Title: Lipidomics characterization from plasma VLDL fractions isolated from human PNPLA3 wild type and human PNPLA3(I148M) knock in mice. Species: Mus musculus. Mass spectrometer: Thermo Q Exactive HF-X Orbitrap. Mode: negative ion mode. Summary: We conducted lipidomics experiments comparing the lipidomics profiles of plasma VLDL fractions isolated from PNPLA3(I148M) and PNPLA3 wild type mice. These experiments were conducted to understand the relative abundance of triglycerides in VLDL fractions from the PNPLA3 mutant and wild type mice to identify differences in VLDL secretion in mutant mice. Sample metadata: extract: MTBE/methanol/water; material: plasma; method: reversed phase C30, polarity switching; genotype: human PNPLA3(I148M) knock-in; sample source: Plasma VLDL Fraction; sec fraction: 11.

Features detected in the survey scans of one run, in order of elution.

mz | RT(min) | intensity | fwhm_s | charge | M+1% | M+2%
613.5666 | 24.86 | 9.4e4 | 5 | - | - | -
212.9875 | 24.86 | 8.2e4 | 5 | - | - | -
620.8652 | 24.86 | 8.2e4 | 7 | - | - | -
375.1643 | 24.88 | 1.1e5 | 17 | - | - | -
593.5888 | 24.88 | 9.5e4 | 7 | - | - | -
225.8971 | 24.88 | 9.0e4 | 9 | - | - | -
485.1624 | 24.88 | 8.1e4 | 11 | - | - | -
300.1318 | 24.88 | 6.7e4 | 9 | - | - | -
333.9386 | 24.89 | 7.4e4 | 6 | - | - | -
500.9067 | 24.91 | 1.4e5 | 38 | - | - | -
656.8861 | 24.91 | 1.3e5 | 12 | - | - | -
426.4041 | 24.91 | 1.2e5 | 9 | - | - | -
250.9807 | 24.91 | 1.2e5 | 31 | - | - | -
494.9704 | 24.91 | 1.1e5 | 14 | - | - | -
362.8762 | 24.91 | 9.7e4 | 14 | - | - | -
578.8697 | 24.91 | 9.6e4 | 18 | - | - | -
385.9392 | 24.92 | 1.5e5 | 44 | - | - | -
490.8591 | 24.92 | 1.3e5 | 11 | - | - | -
439.8893 | 24.92 | 1.1e5 | 10 | - | - | -
344.0909 | 24.92 | 1.0e5 | 6 | - | - | -
262.1237 | 24.92 | 9.9e4 | 10 | - | - | -
621.6202 | 24.92 | 9.8e4 | 14 | - | - | -
429.3574 | 24.92 | 7.7e4 | 7 | - | - | -
710.6501 | 24.94 | 8.5e4 | 7 | - | - | -
529.4726 | 24.95 | 1.8e5 | 26 | - | - | -
486.4234 | 24.95 | 1.6e5 | 27 | - | - | -
201.1130 | 24.95 | 1.2e5 | 37 | - | - | -
737.7029 | 24.95 | 9.5e4 | 10 | - | - | -
548.8826 | 24.95 | 8.6e4 | 4 | - | - | -
229.1083 | 24.95 | 7.5e4 | 12 | - | - | -
679.6618 | 24.95 | 6.6e4 | 8 | - | - | -
269.1402 | 24.96 | 1.1e5 | 19 | - | - | -
428.1016 | 24.96 | 1.0e5 | 29 | - | - | -
213.0992 | 24.98 | 9.6e4 | 22 | - | - | -
456.8984 | 24.98 | 9.1e4 | 11 | - | - | -
892.8782 | 24.99 | 1.3e5 | 17 | - | - | -
556.8713 | 24.99 | 1.3e5 | 19 | - | - | -
358.0870 | 24.99 | 1.0e5 | 37 | - | - | -
250.9644 | 25.01 | 1.3e5 | 25 | - | - | -
314.1091 | 25.01 | 1.0e5 | 10 | - | - | -
399.9602 | 25.01 | 9.6e4 | 25 | - | - | -
221.1544 | 25.02 | 1.1e5 | 21 | - | - | -
315.1035 | 25.02 | 1.1e5 | 10 | - | - | -
719.5873 | 25.02 | 1.0e5 | 7 | - | - | -
765.7331 | 25.02 | 9.4e4 | 6 | - | - | -
401.9257 | 25.02 | 9.0e4 | 6 | - | - | -
229.9161 | 25.04 | 1.1e5 | 8 | - | - | -
621.6201 | 25.04 | 1.1e5 | 14 | - | - | -
472.9362 | 25.04 | 9.9e4 | 21 | - | - | -
224.9751 | 25.05 | 2.0e5 | 40 | - | - | -
714.6248 | 25.05 | 8.9e4 | 9 | - | - | -
429.3570 | 25.05 | 8.5e4 | 4 | - | - | -
588.8357 | 25.07 | 1.2e5 | 15 | - | - | -
595.5685 | 25.07 | 1.1e5 | 30 | - | - | -
594.9641 | 25.07 | 1.0e5 | 17 | - | - | -
458.3925 | 25.07 | 9.3e4 | 20 | - | - | -
250.1600 | 25.07 | 9.1e4 | 11 | - | - | -
443.3733 | 25.07 | 9.0e4 | 7 | - | - | -
414.1248 | 25.08 | 1.5e5 | 52 | - | - | -
579.5732 | 25.08 | 1.1e5 | 37 | - | - | -
249.1188 | 25.08 | 1.0e5 | 36 | - | - | -
313.0466 | 25.08 | 9.8e4 | 19 | - | - | -
727.6005 | 25.08 | 9.4e4 | 13 | - | - | -
444.9744 | 25.08 | 6.6e4 | 6 | - | - | -
772.9587 | 25.10 | 1.6e5 | 24 | - | - | -
440.4196 | 25.10 | 1.3e5 | 10 | - | - | -
522.9107 | 25.10 | 1.0e5 | 15 | - | - | -
510.4980 | 25.10 | 8.9e4 | 8 | - | - | -
262.0750 | 25.10 | 8.0e4 | 6 | - | - | -
919.9057 | 25.11 | 9.5e4 | 17 | - | - | -
385.1344 | 25.11 | 8.1e4 | 10 | - | - | -
237.0878 | 25.13 | 9.1e4 | 9 | - | - | -
262.9895 | 25.13 | 7.8e4 | 15 | - | - | -
501.4413 | 25.13 | 6.7e4 | 7 | - | - | -
250.9809 | 25.14 | 1.1e5 | 4 | - | - | -
455.4115 | 25.15 | 2.0e5 | 18 | - | - | -
362.8760 | 25.15 | 1.3e5 | 7 | - | - | -
702.5885 | 25.15 | 1.3e5 | 73 | - | - | -
468.4510 | 25.15 | 1.3e5 | 38 | - | - | -
248.8300 | 25.15 | 1.2e5 | 10 | - | - | -
514.9215 | 25.15 | 1.1e5 | 59 | - | - | -
486.9524 | 25.15 | 1.1e5 | 26 | - | - | -
426.9512 | 25.15 | 1.0e5 | 15 | - | - | -
975.9706 | 25.15 | 9.8e4 | 5 | - | - | -
850.8286 | 25.15 | 7.2e4 | 8 | - | - | -
225.8970 | 25.17 | 8.7e4 | 23 | - | - | -
852.9646 | 25.18 | 1.2e5 | 34 | - | - | -
492.8562 | 25.18 | 1.0e5 | 9 | - | - | -
300.9763 | 25.18 | 9.8e4 | 23 | - | - | -
247.7948 | 25.18 | 9.4e4 | 8 | - | - | -
301.0775 | 25.18 | 8.7e4 | 10 | - | - | -
737.5806 | 25.18 | 7.1e4 | 18 | - | - | -
334.9978 | 25.20 | 1.0e5 | 9 | - | - | -
243.0604 | 25.20 | 9.6e4 | 24 | - | - | -
329.0984 | 25.20 | 9.1e4 | 7 | - | - | -
598.5491 | 25.20 | 8.3e4 | 8 | - | - | -
224.9771 | 25.21 | 1.7e5 | 16 | - | - | -
482.4666 | 25.21 | 1.3e5 | 87 | - | - | -
472.4076 | 25.21 | 1.1e5 | 8 | - | - | -
248.8274 | 25.21 | 1.0e5 | 10 | - | - | -
613.5665 | 25.21 | 9.5e4 | 20 | - | - | -
490.8586 | 25.21 | 7.9e4 | 9 | - | - | -
247.0941 | 25.21 | 7.2e4 | 8 | - | - | -
595.5681 | 25.23 | 1.1e5 | 10 | - | - | -
510.8826 | 25.23 | 1.1e5 | 25 | - | - | -
365.1352 | 25.23 | 9.0e4 | 11 | - | - | -
780.7526 | 25.24 | 1.4e5 | 22 | - | - | -
793.6298 | 25.24 | 1.2e5 | 19 | - | - | -
444.9738 | 25.24 | 6.0e4 | 4 | - | - | -
524.5133 | 25.24 | 5.6e4 | 7 | - | - | -
248.7301 | 25.26 | 1.6e5 | 24 | - | - | -
269.1399 | 25.26 | 1.1e5 | 10 | - | - | -
245.9891 | 25.26 | 8.4e4 | 12 | - | - | -
231.0483 | 25.26 | 7.1e4 | 9 | - | - | -
584.9060 | 25.27 | 8.1e4 | 14 | - | - | -
287.0696 | 25.29 | 1.2e5 | 25 | - | - | -
341.1084 | 25.29 | 7.9e4 | 6 | - | - | -
253.0889 | 25.31 | 1.8e5 | 9 | - | - | -
381.1512 | 25.31 | 1.4e5 | 9 | - | - | -
202.9180 | 25.31 | 1.2e5 | 14 | - | - | -
572.8880 | 25.31 | 9.6e4 | 10 | - | - | -
375.0982 | 25.31 | 8.3e4 | 6 | - | - | -
427.1063 | 25.31 | 7.9e4 | 4 | - | - | -
361.1485 | 25.31 | 7.3e4 | 12 | - | - | -
343.1357 | 25.31 | 6.1e4 | 13 | - | - | -
301.5273 | 25.31 | 6.0e4 | 10 | - | - | -
311.0977 | 25.33 | 1.8e5 | 6 | - | - | -
356.1195 | 25.33 | 1.6e5 | 9 | - | - | -
278.1111 | 25.33 | 1.5e5 | 18 | - | - | -
200.9192 | 25.33 | 1.3e5 | 22 | - | - | -
792.8610 | 25.33 | 1.2e5 | 4 | - | - | -
413.1412 | 25.33 | 1.1e5 | 9 | - | - | -
266.9104 | 25.33 | 1.1e5 | 11 | - | - | -
467.9483 | 25.33 | 1.1e5 | 24 | - | - | -
219.1096 | 25.33 | 1.1e5 | 11 | - | - | -
334.8978 | 25.33 | 9.5e4 | 7 | - | - | -
402.8854 | 25.33 | 9.4e4 | 6 | - | - | -
246.1212 | 25.33 | 9.1e4 | 7 | - | - | -
439.8890 | 25.34 | 2.0e5 | 5 | - | - | -
397.1462 | 25.34 | 1.9e5 | 9 | - | - | -
333.1534 | 25.34 | 1.6e5 | 5 | - | - | -
315.1427 | 25.34 | 1.3e5 | 31 | - | - | -
385.9393 | 25.34 | 1.2e5 | 12 | - | - | -
304.1268 | 25.34 | 1.2e5 | 12 | - | - | -
363.0042 | 25.34 | 1.1e5 | 6 | - | - | -
385.1470 | 25.34 | 1.1e5 | 8 | - | - | -
275.1368 | 25.34 | 1.1e5 | 9 | - | - | -
469.1674 | 25.34 | 1.0e5 | 4 | - | - | -
373.1477 | 25.34 | 1.0e5 | 13 | - | - | -
401.1414 | 25.34 | 9.9e4 | 9 | - | - | -
270.1211 | 25.34 | 9.5e4 | 10 | - | - | -
235.9192 | 25.34 | 8.8e4 | 7 | - | - | -
262.1171 | 25.34 | 8.6e4 | 4 | - | - | -
288.1316 | 25.34 | 8.1e4 | 4 | - | - | -
267.0103 | 25.34 | 8.0e4 | 9 | - | - | -
283.1532 | 25.34 | 6.8e4 | 5 | - | - | -
398.1296 | 25.34 | 6.7e4 | 5 | - | - | -
250.9645 | 25.34 | 6.6e4 | 4 | - | - | -
229.9160 | 25.36 | 2.0e5 | 11 | - | - | -
367.9072 | 25.36 | 1.9e5 | 10 | - | - | -
357.1532 | 25.36 | 1.9e5 | 14 | - | - | -
514.8934 | 25.36 | 1.7e5 | 6 | - | - | -
468.8977 | 25.36 | 1.5e5 | 4 | - | - | -
248.9407 | 25.36 | 1.4e5 | 29 | - | - | -
311.1480 | 25.36 | 1.4e5 | 6 | - | - | -
318.1421 | 25.36 | 1.4e5 | 6 | - | - | -
441.1720 | 25.36 | 1.3e5 | 9 | - | - | -
507.8764 | 25.36 | 1.3e5 | 7 | - | - | -
301.1636 | 25.36 | 1.3e5 | 6 | - | - | -
401.1794 | 25.36 | 1.3e5 | 9 | - | - | -
344.1194 | 25.36 | 1.3e5 | 11 | - | - | -
287.1478 | 25.36 | 1.2e5 | 7 | - | - | -
435.8946 | 25.36 | 1.2e5 | 8 | - | - | -
373.1846 | 25.36 | 1.2e5 | 7 | - | - | -
473.2122 | 25.36 | 1.1e5 | 4 | - | - | -
276.1313 | 25.36 | 1.1e5 | 6 | - | - | -
443.2020 | 25.36 | 1.0e5 | 5 | - | - | -
634.8917 | 25.36 | 1.0e5 | 4 | - | - | -
300.1316 | 25.36 | 9.5e4 | 8 | - | - | -
213.0992 | 25.36 | 9.4e4 | 14 | - | - | -
345.1536 | 25.36 | 9.4e4 | 7 | - | - | -
355.1372 | 25.36 | 8.5e4 | 7 | - | - | -
349.1402 | 25.36 | 8.3e4 | 7 | - | - | -
384.1642 | 25.36 | 8.1e4 | 5 | - | - | -
327.1792 | 25.36 | 8.0e4 | 5 | - | - | -
245.1256 | 25.36 | 8.0e4 | 4 | - | - | -
216.1123 | 25.36 | 8.0e4 | 4 | - | - | -
321.1323 | 25.36 | 7.9e4 | 5 | - | - | -
740.8489 | 25.36 | 6.7e4 | 6 | - | - | -
399.1625 | 25.36 | 5.5e4 | 5 | - | - | -
439.1566 | 25.37 | 2.0e5 | 5 | - | - | -
325.1635 | 25.37 | 1.9e5 | 4 | - | - | -
258.1212 | 25.37 | 1.8e5 | 8 | - | - | -
385.1847 | 25.37 | 1.7e5 | 5 | - | - | -
295.0161 | 25.37 | 1.6e5 | 7 | - | - | -
379.1505 | 25.37 | 1.6e5 | 6 | - | - | -
427.2062 | 25.37 | 1.5e5 | 6 | - | - | -
439.2065 | 25.37 | 1.5e5 | 4 | - | - | -
400.9098 | 25.37 | 1.4e5 | 4 | - | - | -
498.9168 | 25.37 | 1.4e5 | 5 | - | - | -
